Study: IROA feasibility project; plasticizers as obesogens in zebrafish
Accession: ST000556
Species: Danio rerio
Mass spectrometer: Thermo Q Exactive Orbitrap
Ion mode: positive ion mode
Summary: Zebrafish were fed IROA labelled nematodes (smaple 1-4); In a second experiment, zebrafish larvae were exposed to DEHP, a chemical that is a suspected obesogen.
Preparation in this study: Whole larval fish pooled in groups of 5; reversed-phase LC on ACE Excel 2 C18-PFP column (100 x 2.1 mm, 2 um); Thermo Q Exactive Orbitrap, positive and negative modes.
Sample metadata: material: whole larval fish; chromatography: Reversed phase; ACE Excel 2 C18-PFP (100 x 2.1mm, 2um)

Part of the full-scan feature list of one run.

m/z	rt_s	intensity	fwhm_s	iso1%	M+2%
136.076	601	7.2e6	2	9	-
226.070	601	6.8e6	2	12	1
304.114	601	6.3e6	2	14	2
83.060	601	5.6e6	3	5	-
180.065	601	3.8e6	2	9	16
153.026	601	3.4e6	3	12	-
123.044	601	1.4e6	2	7	-
151.544	601	1.1e6	3	17	-
147.044	601	6.2e5	2	12	23
74.060	601	5.0e5	194	-	-
607.223	601	3.4e5	2	34	4
173.539	601	4.2e6	3	15	-
162.031	601	3.8e6	2	12	-
245.045	601	9.6e5	2	29	-
223.049	601	7.5e5	2	20	-
119.049	601	7.4e5	2	8	-
79.018	601	6.4e5	26	-	-
140.036	601	5.4e5	3	-	-
111.039	601	3.4e6	4	-	-
81.521	603	2.7e6	1	-	-
81.520	604	3.0e6	1	-	-
102.535	605	1.5e6	197	-	-
81.521	605	3.1e6	9	-	-
70.012	609	8.0e5	40	-	-
213.146	611	3.3e5	2	11	-
81.521	615	3.0e6	1	-	-
81.521	617	2.9e6	2	-	-
79.018	617	4.3e5	40	-	-
81.521	621	3.0e6	11	-	-
81.521	629	2.9e6	26	-	-
244.190	635	2.0e6	2	14	1
226.180	635	9.9e5	2	13	-
266.172	635	4.6e5	2	15	-
427.264	636	4.8e5	2	24	5
227.164	638	6.2e5	2	15	-
167.070	642	1.9e6	2	11	1
126.554	653	1.9e6	3	-	-
112.076	653	1.1e6	2	6	-
147.067	653	9.7e5	2	-	-
130.086	653	2.7e7	2	6	-
132.101	653	1.5e7	2	6	-
176.092	653	7.6e6	2	8	1
83.060	653	2.9e6	3	6	-
135.559	653	1.9e6	2	1	3
158.081	653	1.3e6	2	8	2
254.135	653	1.1e6	2	12	1
86.096	653	8.5e5	2	7	-
124.052	653	3.7e5	3	-	-
140.068	654	6.4e5	83	-	-
79.018	655	3.6e5	26	-	-
81.521	656	2.6e6	8	-	-
70.012	656	6.1e5	34	-	-
246.242	657	2.8e6	2	14	1
331.248	658	1.2e6	2	21	3
295.227	658	7.1e5	2	18	2
202.216	660	3.4e5	2	11	-
261.109	663	3.3e5	3	16	-
81.521	663	2.4e6	3	-	-
331.248	665	1.7e6	2	19	3
327.141	665	4.4e5	2	15	-
353.228	665	3.4e5	2	18	-
205.614	665	3.3e5	2	22	-
427.264	666	3.8e5	4	23	4
81.521	666	2.4e6	19	-	-
163.111	668	1.5e6	2	12	-
223.063	670	4.3e5	3	-	-
196.096	671	9.2e5	2	10	-
134.045	671	6.7e5	2	5	-
172.169	671	3.4e5	2	11	-
134.045	678	5.8e5	2	4	-
250.177	682	1.0e6	11	14	-
158.154	682	6.4e5	3	9	-
81.521	683	2.2e6	3	-	-
228.195	684	1.1e6	14	15	-
143.547	685	1.0e6	3	-	-
154.033	685	2.1e6	3	14	-
132.039	685	3.8e5	3	-	-
210.076	686	6.1e6	2	12	1
288.119	686	3.5e6	2	17	2
575.235	686	6.7e5	2	34	9
103.054	686	6.1e5	2	9	-
229.049	686	5.2e5	2	24	-
310.101	686	4.4e5	2	13	-
166.086	686	1.2e8	2	10	1
120.081	686	2.1e7	2	8	-
164.071	686	4.4e6	2	9	18
165.542	686	2.9e6	3	-	-
145.029	686	2.2e6	3	-	-
149.059	686	7.0e5	2	11	-
207.054	686	6.5e5	2	27	-
131.049	686	5.3e5	2	9	-
146.060	686	3.8e5	4	8	-
145.530	686	3.5e5	3	-	-
70.012	686	3.8e5	1	-	-
83.060	687	6.6e6	5	5	-
79.018	687	4.6e5	8	-	-
70.012	687	4.3e5	1	-	-
327.130	687	5.2e6	2	19	2
249.087	687	3.1e7	2	13	2
205.097	687	2.7e7	2	11	1
188.070	687	9.4e6	2	12	1
305.148	687	2.2e6	2	18	3
159.091	687	1.4e6	2	11	-
231.076	687	9.7e5	2	13	-
173.539	687	4.9e5	2	16	-
164.534	687	1.4e6	3	15	-
130.065	687	7.3e5	3	9	-
185.047	688	7.3e5	2	17	-
163.052	688	6.5e5	2	16	-
151.544	688	5.5e5	2	14	-
350.206	688	4.5e5	2	26	-
111.039	688	3.5e6	5	-	-
81.521	688	1.5e6	2	-	-
79.018	688	3.7e5	3	-	-
81.520	690	2.0e6	2	-	-
91.027	690	5.2e5	55	-	-
279.092	690	1.4e6	2	21	2
81.521	690	2.1e6	36	-	-
301.074	690	3.9e5	2	20	-
70.012	694	4.5e5	48	-	-
306.263	699	5.5e5	3	17	2
331.248	700	1.2e6	4	20	3
348.201	701	3.4e5	2	20	-
309.130	709	5.3e5	3	13	-
214.089	713	6.0e5	3	10	5
277.179	727	7.0e5	3	19	-
311.185	731	1.4e6	2	18	2
274.273	734	1.3e7	2	17	2
296.254	734	1.4e6	3	18	2
230.247	738	1.4e6	3	14	1
129.127	742	4.1e5	3	10	-
81.521	743	1.1e6	4	-	-
177.054	745	5.2e5	3	11	-
223.096	745	4.4e5	3	13	-
354.285	745	1.2e6	3	19	3
81.521	747	1.1e6	8	-	-
393.285	753	5.7e6	2	23	3
376.259	753	4.0e6	2	23	3
398.240	753	3.1e6	3	25	3
421.317	753	9.4e5	3	26	4
407.301	753	4.5e5	3	25	3
199.169	755	6.0e5	3	13	-
111.117	755	4.0e5	3	10	-
209.154	756	4.7e5	3	14	-
179.106	757	7.5e5	3	13	-
81.521	758	9.1e5	8	-	-
219.113	758	4.6e5	3	14	-
341.146	758	4.2e5	3	20	2
263.102	758	3.6e5	3	15	-
140.068	760	6.5e5	193	6	-
180.102	762	1.4e6	2	11	-
81.521	765	8.3e5	2	-	-
208.099	766	3.9e5	3	25	-
295.190	766	4.6e6	3	20	2
81.521	767	7.5e5	1	-	-
337.073	768	5.7e5	3	26	16
299.256	778	9.4e5	3	21	2
281.247	778	4.6e5	3	18	2
255.193	779	4.4e5	3	14	-
250.118	781	5.6e5	3	13	-
259.189	783	4.2e5	2	16	2
81.521	783	6.3e5	4	-	-
81.521	786	5.7e5	3	-	-
209.154	787	5.1e5	3	14	-
81.521	787	5.9e5	2	-	-
239.127	788	1.1e6	3	13	1
196.151	789	3.3e5	3	-	-
183.080	792	2.0e6	3	14	1
81.521	793	5.5e5	2	-	-
230.247	795	4.0e5	4	14	-
195.101	804	1.1e7	3	12	1
167.070	804	9.2e5	3	10	1
81.521	804	4.6e5	4	-	-
81.521	808	3.7e5	1	-	-
81.521	810	4.2e5	2	-	-
352.304	811	5.3e5	3	18	3
81.521	812	3.8e5	2	-	-
279.159	813	5.0e5	3	17	2
149.023	813	4.5e5	3	8	-
225.148	814	3.5e5	3	15	-
308.279	815	6.2e5	3	19	2
291.252	815	5.3e5	3	16	2
313.233	815	5.1e5	2	20	2
337.103	815	3.7e5	2	19	3
81.521	815	3.6e5	2	-	-
399.248	817	4.1e6	3	21	3
421.231	817	1.6e6	3	19	3
302.304	819	2.5e6	3	20	2
269.209	820	4.7e5	3	16	1
247.226	820	3.4e5	3	14	-
279.101	828	7.4e5	2	18	2
347.125	828	4.1e5	2	22	3
204.138	831	5.8e5	3	14	-
214.253	832	4.5e5	4	15	-
411.094	834	1.4e6	3	32	20
371.101	834	7.3e5	3	33	21
389.109	834	4.8e5	3	38	22
209.154	835	4.5e5	3	15	-
327.076	845	1.7e6	2	20	3
349.059	845	3.5e5	2	22	3
